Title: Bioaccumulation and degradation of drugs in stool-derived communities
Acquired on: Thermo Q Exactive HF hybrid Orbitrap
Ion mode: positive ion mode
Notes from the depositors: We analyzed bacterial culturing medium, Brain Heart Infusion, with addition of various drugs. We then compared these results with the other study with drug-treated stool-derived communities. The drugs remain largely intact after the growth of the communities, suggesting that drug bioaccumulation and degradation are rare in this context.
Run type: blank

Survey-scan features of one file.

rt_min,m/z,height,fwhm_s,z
0.81,196.1800,1.7e5,7,-
0.81,223.0536,1.3e5,4,-
0.81,316.0194,1.1e5,7,-
0.81,215.1390,1.1e5,6,-
0.81,154.1227,1.0e5,24,-
0.81,146.0601,9.4e4,14,-
0.81,371.3154,9.4e4,4,-
0.81,198.1491,8.7e4,11,-
0.81,234.0577,8.5e4,5,-
0.81,218.2115,8.5e4,5,-
0.81,370.1107,7.9e4,5,-
0.81,330.2641,7.8e4,3,-
0.82,124.0759,3.1e5,8,-
0.82,502.8819,3.0e5,7,-
0.82,564.0572,2.5e5,5,-
0.82,288.2898,2.1e5,5,-
0.82,325.0649,1.8e5,6,-
0.82,250.1285,1.5e5,7,-
0.82,429.9691,1.5e5,6,-
0.82,279.0458,1.2e5,4,-
0.82,196.1189,1.1e5,14,-
0.82,111.5217,1.0e5,8,-
0.82,299.0570,8.9e4,6,-
0.82,169.0972,8.9e4,29,-
0.82,325.0405,8.9e4,3,-
0.82,124.1033,7.6e4,2,-
0.82,640.9657,1.0e5,4,-
0.82,154.0863,1.0e5,6,-
0.83,329.1754,1.4e5,7,-
0.83,170.0965,1.0e5,6,-
0.83,300.2017,8.0e4,10,-
0.83,137.9985,7.3e4,6,-
0.83,89.0713,6.9e4,6,-
0.84,242.0111,3.9e5,9,-
0.84,264.1959,3.2e5,11,-
0.84,219.1744,2.1e5,13,-
0.84,159.1492,8.8e4,5,-
0.84,108.0446,7.0e4,2,-
0.84,182.9758,3.6e5,25,-
0.84,100.9327,1.7e5,12,-
0.84,81.0452,8.6e4,6,-
0.84,242.0222,8.0e4,20,-
0.84,224.9961,7.5e4,8,-
0.84,268.1042,6.7e4,2,-
0.84,208.1811,6.5e4,5,-
0.85,182.9696,1.0e5,8,-
0.85,132.0961,9.5e4,7,-
0.85,202.1590,9.1e4,3,-
0.85,364.7979,8.5e4,19,-
0.85,183.0094,7.7e4,5,-
0.85,309.8954,7.4e4,5,-
0.86,130.1592,6.8e5,9,-
0.86,115.0868,2.5e5,56,-
0.86,133.0319,1.0e5,20,-
0.86,264.8731,8.2e4,3,-
0.86,159.1210,7.1e4,5,-
0.86,126.0774,7.4e4,21,-
0.86,163.9906,5.9e4,3,-
0.87,610.6243,9.2e4,8,-
0.87,155.9937,9.1e4,5,-
0.87,246.2428,8.2e4,4,-
0.87,358.9624,7.5e4,5,-
0.87,134.1062,7.4e4,5,-
0.88,255.0064,1.5e5,3,-
0.88,336.8030,1.1e5,11,-
0.88,318.7924,1.1e5,9,-
0.88,167.0816,7.9e4,5,-
0.88,331.8959,7.8e4,4,-
0.88,464.7227,6.1e4,5,-
0.88,181.1225,5.6e4,3,-
0.88,387.9413,1.5e5,10,-
0.88,505.7493,1.5e5,7,-
0.88,300.9206,1.3e5,10,-
0.88,359.9100,1.3e5,5,-
0.88,180.1019,1.2e5,7,-
0.88,120.0257,1.1e5,5,-
0.88,287.9801,8.4e4,7,-
0.88,304.9023,6.8e4,5,-
0.89,182.9776,3.1e5,8,-
0.89,99.0139,1.4e5,2,-
0.89,178.1227,1.4e5,6,-
0.89,314.8498,1.2e5,19,-
0.89,60.0813,1.1e5,26,-
0.89,187.9848,1.0e5,10,-
0.89,139.0866,9.5e4,2,-
0.89,409.8205,9.0e4,18,-
0.89,163.0978,7.6e4,5,-
0.89,140.9913,7.4e4,4,-
0.89,380.3370,7.3e4,5,-
0.89,157.0060,6.8e4,3,-
0.89,208.1910,6.8e4,5,-
0.89,203.1391,6.1e4,2,-
0.89,178.1592,5.9e4,5,-
0.90,77.0393,1.2e5,5,-
0.90,400.8453,1.1e5,19,-
0.90,152.1071,1.0e5,13,-
0.90,200.9723,8.3e4,6,-
0.90,160.9690,8.1e4,6,-
0.90,155.9855,6.5e4,2,-
0.90,536.1651,6.5e4,2,-
0.91,158.1540,6.3e5,89,-
0.91,183.0310,1.8e5,7,-
0.91,216.0951,1.4e5,5,-
0.91,224.1282,1.3e5,4,-
0.91,117.1025,7.4e4,33,-
0.91,102.1320,5.8e4,4,-
0.91,196.2209,1.1e5,10,-
0.91,136.1122,1.1e5,10,-
0.91,214.1479,1.0e5,10,-
0.91,311.0324,1.0e5,6,-
0.91,69.0704,9.0e4,19,-
0.91,174.9572,6.9e4,5,-
0.91,271.0013,5.9e4,2,-
0.91,229.1547,5.6e4,4,-
0.92,201.9991,7.6e4,7,-
0.93,355.8763,3.2e5,35,-
0.93,182.9419,1.4e5,7,-
0.93,197.1672,6.9e4,4,-
0.93,404.8166,6.4e4,5,-
0.93,99.0921,6.2e4,5,-
0.93,114.9647,5.3e4,7,-
0.93,200.1919,9.1e4,6,-
0.93,235.1539,8.4e4,5,-
0.94,189.1235,1.3e5,5,-
0.94,134.1065,8.4e4,12,-
0.94,357.8234,8.2e4,10,-
0.94,243.0177,6.3e4,5,-
0.94,327.8815,5.0e4,3,-
0.94,152.0820,4.7e4,4,-
0.95,168.0656,1.7e5,11,-
0.95,178.9750,1.2e5,14,-
0.95,60.0643,8.1e4,14,-
0.95,309.2275,7.6e4,2,-
0.95,224.9887,7.6e4,4,-
0.95,123.9645,7.5e4,5,-
0.95,137.0710,7.3e4,7,-
0.95,273.2539,6.6e4,3,-
0.95,167.0817,4.8e4,3,-
0.95,353.8812,4.6e4,3,-
0.95,160.9645,4.0e5,61,-
0.95,196.1614,1.6e5,2,-
0.95,77.0394,1.3e5,5,-
0.95,164.1071,9.1e4,5,-
0.95,380.3369,7.7e4,4,-
0.95,182.9692,6.9e4,7,-
0.95,141.9275,5.8e4,4,-
0.95,243.0065,5.6e4,3,-
0.95,171.1380,5.3e4,3,-
0.96,199.9956,1.1e5,8,-
0.96,214.0339,9.8e4,9,-
0.96,145.9793,6.6e4,3,-
0.96,114.1280,5.3e4,7,-
0.96,151.0867,4.8e4,3,-
0.97,183.9842,2.5e5,2,-
0.97,277.8604,9.9e4,12,-
0.97,333.9309,8.5e4,4,-
0.97,98.0139,7.9e4,3,-
0.97,101.1076,7.4e4,23,-
0.97,89.0714,6.8e4,6,-
0.97,230.0846,5.4e4,9,-
0.97,148.0870,5.2e4,7,-
0.97,96.9723,5.0e4,4,-
0.97,291.8847,1.0e5,16,-
0.97,163.0978,8.4e4,2,-
0.97,140.0706,7.8e4,7,-
0.97,198.1492,7.0e4,3,-
0.97,159.0304,6.6e4,7,-
0.98,142.9591,1.8e5,10,-
0.98,99.0140,1.4e5,7,-
0.98,215.9799,1.0e5,26,-
0.98,355.9334,4.4e4,3,-
0.99,182.9949,2.4e5,11,-
0.99,237.1697,9.9e4,28,-
0.99,170.0965,9.0e4,19,-
0.99,330.9310,8.0e4,16,-
0.99,170.9610,7.6e4,7,-
0.99,141.0910,7.2e4,4,-
0.99,203.1390,6.9e4,5,-
0.99,82.0655,5.9e4,3,-
0.99,110.5221,3.0e5,7,-
0.99,232.0269,8.7e4,12,-
0.99,214.0740,7.0e4,4,-
1.00,478.8228,1.1e5,30,-
1.00,331.9165,9.7e4,20,-
1.00,109.1015,6.8e4,3,-
1.00,420.3187,6.2e4,3,-
1.00,357.8765,6.1e4,4,-
1.00,172.0969,5.5e4,3,-
1.00,194.1176,5.3e4,2,-
1.00,132.1113,4.9e4,4,-
1.01,359.9101,1.5e5,4,-
1.01,154.0864,9.5e4,9,-
1.01,218.2114,8.1e4,5,-
1.01,536.1656,6.9e4,8,-
1.01,184.1333,6.5e4,12,-
1.01,140.1263,6.1e4,3,-
1.01,277.1914,4.8e4,6,-
1.02,255.0063,1.7e5,5,-
1.02,111.5221,7.8e4,2,-
1.02,415.2117,6.6e4,5,-
